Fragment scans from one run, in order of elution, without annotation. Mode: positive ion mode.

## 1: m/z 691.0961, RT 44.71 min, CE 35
674.2469/12
673.5538/36
672.7999/57
670.8812/8
664.0491/35
662.7553/33
654.8697/13
644.6984/100
641.8342/20
628.1433/27
627.1028/8
613.1715/9
595.3046/22
559.4178/24
499.1943/33

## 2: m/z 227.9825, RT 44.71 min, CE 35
210.1434/4
209.0849/2
200.0498/1
186.9989/100
174.0292/1
171.1095/2

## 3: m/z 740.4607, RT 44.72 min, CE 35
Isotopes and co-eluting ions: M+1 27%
731.8957/3
727.3821/3
726.0306/5
723.8217/13
723.1863/100
721.6811/13
713.9604/2
708.2297/2
694.0956/9
679.6400/1
674.0024/6
653.8849/6
649.8788/2
643.8759/2
635.3282/2
547.0628/2
443.4999/2
397.3054/2
353.1714/4
327.1650/4
309.1907/2
283.1271/2

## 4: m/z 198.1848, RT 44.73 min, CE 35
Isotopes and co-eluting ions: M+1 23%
181.0514/6
180.0840/37
163.0361/14
157.0123/64
154.9213/4
141.9504/9
140.1587/3
138.9220/12
138.1292/4
137.1326/3
135.0710/7
132.9661/2
128.0774/24
123.0599/10
121.0705/86
114.0579/20
110.9678/29
109.0413/26
107.0271/49
100.0312/32
99.0746/3
97.0026/81
95.0301/54
92.9762/53
86.0134/16
84.9480/5
83.9985/6
82.9502/100
82.0047/4
81.0314/48
79.0021/28
72.0480/17
71.0065/11
69.0219/49
67.0164/11
59.0853/2

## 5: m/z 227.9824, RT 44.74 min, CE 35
210.1772/3
186.8545/100

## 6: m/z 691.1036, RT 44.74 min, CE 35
674.6111/11
673.7194/27
673.0512/88
672.4285/100
671.0823/16
655.5590/39
654.9415/86
649.4517/10
647.1933/51
645.2136/33
620.3627/25
565.8264/13
547.1295/22
480.2111/23
469.2964/50
456.3916/14
317.2499/9

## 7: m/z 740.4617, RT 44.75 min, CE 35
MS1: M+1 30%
732.8877/12
724.9625/3
723.4077/100
722.7224/26
722.0926/21
711.8755/2
699.6564/11
695.8741/15
693.7363/11
687.2815/2
677.9862/3
637.6839/4
618.8829/5
612.3718/5
573.3636/7
547.3093/4
531.3013/5
529.5302/8
485.2801/3
445.7777/4
399.0455/5
312.7567/4
308.8846/4

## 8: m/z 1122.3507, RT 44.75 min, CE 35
1079.0867/1
1029.9500/2
990.9922/17
990.1340/100
971.0221/2
898.8787/1
890.8484/7
890.0773/34
879.0527/14
878.0312/20
858.0599/9
790.4125/5
779.4085/1
778.2341/12
766.9713/8
766.2548/2
759.1786/4
758.2669/3
738.2623/2
678.3037/8
675.2239/4
654.2048/2
638.0808/2
534.4225/1

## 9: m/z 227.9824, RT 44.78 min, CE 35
209.9084/2
186.8785/100

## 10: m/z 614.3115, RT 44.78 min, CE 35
597.4711/18
596.7614/55
596.0475/100
590.2962/16
588.3331/7
587.1555/3
577.5886/4
576.1160/10
572.7946/26
570.9131/15
569.8227/22
552.0567/5
547.7249/8
509.5285/6
471.2778/11
464.3433/9
427.2996/15
357.0074/11
305.3699/16
238.2660/6

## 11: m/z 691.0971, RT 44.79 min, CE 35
673.6921/12
672.9235/100
671.5679/5
668.7629/27
656.7626/15
655.9654/5
654.7044/7
651.4510/3
650.1150/15
646.9959/14
645.6912/80
644.8741/3
629.6455/6
628.3778/12
614.3261/15
612.1208/11
562.1415/4
533.0630/9
417.4348/5
415.2126/9
253.1812/15

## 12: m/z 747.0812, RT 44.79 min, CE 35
744.9511/26
730.0782/40
728.6947/80
718.5858/46
711.1008/35
709.2869/15
706.1903/38
704.4227/100
702.9754/23
700.6291/24
688.9052/29
684.1074/9
683.2792/8
665.1561/7
603.6882/18
568.8516/34
567.8266/54

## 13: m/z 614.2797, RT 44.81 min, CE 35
605.5844/45
604.8455/9
602.6165/35
596.7525/9
595.5665/100
578.8909/23
574.0402/45
573.3130/9
567.9642/84
557.3523/35
555.0833/29
552.0984/14
529.0201/18
508.9972/17
507.1407/9
502.0413/7
500.0580/22
498.9005/37
482.3231/33
358.1493/13
355.3715/26
281.1201/15
273.9115/22
223.2090/14

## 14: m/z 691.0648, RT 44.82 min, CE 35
677.7518/7
673.0056/100
669.5220/52
665.7615/26
663.7955/22
649.3685/11
645.0358/52
628.7112/12
622.6995/43
619.7169/6
578.6821/24
576.4623/30
570.3779/11
563.6249/10
560.8887/17
455.3262/22

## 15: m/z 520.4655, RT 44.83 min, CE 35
510.7597/19
505.2313/3
503.0568/100
502.0656/54
496.4700/7
489.5197/32
487.8190/11
484.9778/24
484.1721/27
479.8314/13
479.0724/9
475.6678/10
473.9445/5
449.3591/8
439.3616/10
435.0911/11
433.7684/16
416.9552/10
400.1625/7
397.0491/3
382.8536/5
338.1249/13
313.1086/12
255.2727/11

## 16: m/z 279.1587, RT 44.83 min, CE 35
261.8132/6
260.9975/72
258.9721/4
255.9206/5
253.0029/5
250.8174/3
250.1889/2
249.0105/2
243.2180/21
239.1060/5
237.9319/31
236.8972/21
232.9887/8
221.2171/11
219.0289/19
214.7478/2
204.9868/100
203.0138/2
202.1063/3
201.0648/9
193.0316/3
187.0655/5
169.0645/3
168.0332/4
166.9154/91
165.8392/2
149.0349/32
146.9051/8
130.9846/1
123.1438/4
119.1271/2
114.0818/2
109.0028/3
98.9935/3
95.0594/2
87.1092/3

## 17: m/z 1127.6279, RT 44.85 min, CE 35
1112.3059/38
1109.0771/16
1066.1555/100
573.3583/29

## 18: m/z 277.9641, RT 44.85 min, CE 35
264.7527/5
263.2153/2
261.0060/9
260.1813/37
253.1201/2
250.1535/10
248.8223/5
243.1920/2
239.1394/2
237.0097/100
235.1682/86
232.1153/11
231.1857/5
222.8921/1
218.1334/4
205.2504/2
204.1314/3
203.2065/2
200.9728/4
187.0981/2
186.0959/1
184.9555/2
179.0615/2
175.0667/3
173.8027/7
172.1307/4
154.9605/2
149.1517/7
147.0318/2
132.8820/2
84.9676/1

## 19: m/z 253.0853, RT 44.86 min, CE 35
238.2068/8
237.1628/6
235.9678/5
235.0369/100
231.8293/16
229.8119/7
226.1727/5
225.0477/35
217.7926/9
217.1154/13
212.2153/20
211.2000/9
209.0470/7
207.2577/24
206.0395/3
197.0574/13
195.1000/33
192.8373/9
185.2383/3
183.2256/6
181.1264/5
179.1202/12
177.0052/14
174.9329/3
173.1037/3
168.9241/7
152.1382/12
151.0149/76
136.9924/9
135.1373/5
132.9064/11
128.8911/6
118.9866/4
113.1269/5
98.9632/7
88.9096/4

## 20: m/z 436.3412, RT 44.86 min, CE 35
428.1090/3
426.7520/2
425.2158/2
421.9664/2
419.1036/6
418.1761/15
413.7448/2
412.6951/1
410.7213/2
407.8698/3
405.2428/2
396.1426/2
395.2487/3
392.7660/3
391.1614/100
390.4115/24
378.3152/2
376.3800/2
373.1460/5
330.9784/1
315.2530/2
283.0616/2
260.2360/2
203.1661/1
187.0124/5
186.0192/3
154.8522/3
148.8089/11

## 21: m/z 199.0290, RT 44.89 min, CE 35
181.2190/5
180.1626/3
163.1204/2
157.9115/100
139.1118/2
137.1251/2
135.0856/3
128.0042/4
125.1331/4
123.0654/3
122.0562/2
121.0619/10
114.0789/7
111.0333/10
110.0717/2
108.9698/2
108.0763/2
106.9869/15
100.0499/7
98.1262/2
97.0673/19
96.0284/2
94.9939/10
93.0412/9
91.0681/2
86.0342/3
85.0150/2
84.0361/2
83.0537/22
82.0053/2
81.0487/11
78.9588/5
72.0705/3
71.0422/4
68.9461/13
66.9788/4

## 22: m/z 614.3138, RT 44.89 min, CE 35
606.7741/16
597.4193/92
596.6247/16
595.9239/89
594.7308/48
579.3940/20
577.9515/19
573.1188/100
570.8174/35
567.9828/36
554.3516/39
552.8121/33
545.1870/11
524.3480/9
518.4825/19
511.7251/25
508.0258/9
505.6107/12
472.4849/24
468.8572/14
403.9604/22
398.2711/40
390.7827/41
358.3828/32

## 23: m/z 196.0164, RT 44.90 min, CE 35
183.9362/2
178.1703/8
177.1517/3
172.9079/3
162.9612/2
154.9445/77
153.0130/2
151.9393/2
151.1221/6
148.9454/3
139.0888/12
137.9433/100
133.0354/3
110.0262/8
90.0007/1
89.0432/3
80.9737/1

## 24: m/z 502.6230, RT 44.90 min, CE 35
495.9286/48
493.6939/6
485.8116/11
485.1676/76
484.2688/62
482.9341/28
482.1792/25
470.2360/7
461.8197/5
461.1797/100
457.0880/12
456.2337/12
427.2541/26
421.1047/9
395.2286/14
362.9086/18
331.1309/12
328.9099/8
290.2169/22
281.2739/4
261.7977/36
216.0197/5
213.1958/7

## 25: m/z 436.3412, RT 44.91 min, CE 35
418.9386/6
418.2161/31
412.7055/3
407.7484/3
406.8385/2
400.9641/4
399.4301/1
394.9041/20
393.2886/5
392.4365/9
391.0409/100
378.2743/5
374.9471/2
358.3248/1
354.3668/3
348.8491/2
347.3027/1
345.2219/2
338.8241/6
331.9616/2
321.0473/3
313.0539/3
307.7815/4
306.3673/4
299.0513/2
294.9525/3
257.2910/2
251.2450/2
245.9999/4
196.9566/2
176.8541/3
175.1500/2
148.9819/14

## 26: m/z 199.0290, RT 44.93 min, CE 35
181.0567/5
180.2004/3
163.1670/3
157.8934/100
156.0954/2
142.0370/4
140.1219/1
139.1246/2
137.9005/2
135.0439/2
128.1094/6
125.0614/4
122.0297/2
121.0897/13
114.0211/7
111.0666/10
110.0351/2
109.0447/3
108.0885/2
107.0446/13
97.9966/2
97.0389/20
96.0549/3
94.9379/10
93.0346/8
86.0294/4
84.0778/3
83.0007/21
81.9239/2
81.1055/12
79.0097/5
72.0402/4
70.9874/3
69.9603/1
68.9486/10
66.9829/2

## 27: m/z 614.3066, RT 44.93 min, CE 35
607.1444/20
597.1673/58
596.1434/100
594.3245/18
583.7000/35
579.3928/38
577.9458/51
572.5067/19
568.4322/68
542.1260/45
536.5851/6
534.2776/25
531.5563/27
528.1926/13
521.7628/9
513.8967/7
487.1951/21
377.3497/8
356.3279/9
249.1355/5

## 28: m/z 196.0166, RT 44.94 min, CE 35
184.2294/10
178.0750/13
177.1031/3
163.0905/2
160.1289/3
159.0457/2
154.9044/76
152.0122/6
151.1569/10
149.0680/2
139.0772/17
138.0063/100
136.1414/1
135.1621/2
134.0050/1
133.1118/6
125.8877/1
119.0244/1
110.0141/3
106.8730/3
97.0968/2
95.0683/1
81.9400/1

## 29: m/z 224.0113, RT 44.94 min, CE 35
212.9200/1
209.1620/1
208.1186/7
207.1711/13
205.2040/8
193.1796/3
182.9822/100
181.9192/3
180.8612/2
179.9538/2
178.1350/2
177.0612/2
165.1089/4
153.1419/11
152.1223/6
140.9394/1
121.0474/1
119.1153/1
88.9125/1
80.9378/1

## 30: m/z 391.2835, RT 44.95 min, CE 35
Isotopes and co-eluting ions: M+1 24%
375.0689/5
374.2505/52
366.8756/3
363.3236/7
357.2906/3
354.8635/4
353.9649/4
350.9688/8
348.1425/8
347.0785/6
346.0257/19
329.9883/4
329.1240/24
328.0855/4
313.9442/2
312.8444/1
311.3884/1
305.9272/3
288.9879/3
285.2233/9
280.1544/28
279.2004/43
262.2155/3
260.8163/17
228.1086/2
226.7623/7
210.0743/5
168.2070/2
167.1021/42
150.0024/60
148.9202/100
147.1499/3

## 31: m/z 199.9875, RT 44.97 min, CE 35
182.1032/1
158.8654/100

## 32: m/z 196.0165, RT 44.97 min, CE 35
188.0123/2
179.1376/1
178.1960/6
177.1989/6
173.0263/2
168.0628/2
163.1228/2
161.0268/2
154.9527/85
153.0978/1
151.9684/6
151.1416/3
149.0714/2
139.1065/11
138.0323/100
136.0278/1
134.1212/2
133.0106/4
111.0324/2
110.0952/2
95.0717/2
89.0606/3

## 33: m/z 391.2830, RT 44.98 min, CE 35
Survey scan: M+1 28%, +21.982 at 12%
375.0071/12
374.1368/32
364.0506/17
358.0416/4
356.0423/2
355.0070/2
354.1811/2
352.0560/7
351.2612/27
347.3244/10
346.4223/4
328.9980/20
322.2549/4
320.3279/9
304.7453/2
295.0604/4
288.0393/6
287.2389/1
280.0926/38
278.9486/18
262.0019/12
261.1672/13
249.9026/6
229.2366/2
222.9379/7
204.2370/11
197.1141/2
190.8804/2
171.0334/2
168.1912/8
167.1029/25
150.0848/45
149.0672/100
146.0210/2

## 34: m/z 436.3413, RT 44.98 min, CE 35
434.2474/1
419.0598/3
417.8733/11
416.8445/3
415.1259/3
412.8227/4
401.3806/2
390.9519/100
380.6678/4
373.2213/4
355.1676/1
351.7118/2
334.8597/2
331.7305/5
329.3434/2
319.0956/3
279.0956/4
265.2469/1
252.1689/3
228.8661/6
181.0518/2
148.8975/4

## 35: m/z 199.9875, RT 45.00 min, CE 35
182.0684/2
158.8422/100
157.8450/2

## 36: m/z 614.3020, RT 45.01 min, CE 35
597.0739/100
596.1826/82
595.2582/42
578.1280/75
572.7005/22
571.0355/10
569.4637/55
568.2802/30
554.3836/14
547.1981/35
534.8568/21
526.8790/30
500.2528/18
496.8971/21
480.1680/50
386.0793/16
359.2136/24
328.9950/10
305.8538/20
281.0465/20

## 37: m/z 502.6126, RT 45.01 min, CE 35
493.6547/44
487.4017/19
485.0362/100
484.2519/52
483.2566/10
479.0897/16
478.0215/23
470.8909/13
467.7775/6
460.9369/14
460.2854/6
459.3190/6
455.9385/9
455.3216/18
447.9363/13
444.1102/12
440.0869/6
428.2654/18
406.2873/31
405.1954/11
392.1945/6
335.9568/22
315.0727/12
306.1710/14
248.1321/6
177.1751/4

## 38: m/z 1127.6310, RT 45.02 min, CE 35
1125.6638/59
1040.8981/95
1026.9272/100
684.0553/24
577.7393/70

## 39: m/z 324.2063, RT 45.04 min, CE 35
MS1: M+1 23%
268.1653/100
212.1064/3

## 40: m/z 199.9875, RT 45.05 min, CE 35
182.1015/2
158.8655/100

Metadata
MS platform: LTQ-FT (Thermo Fisher Scientific)
Sample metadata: blank injection
Data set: LC-MS analysis of parsley
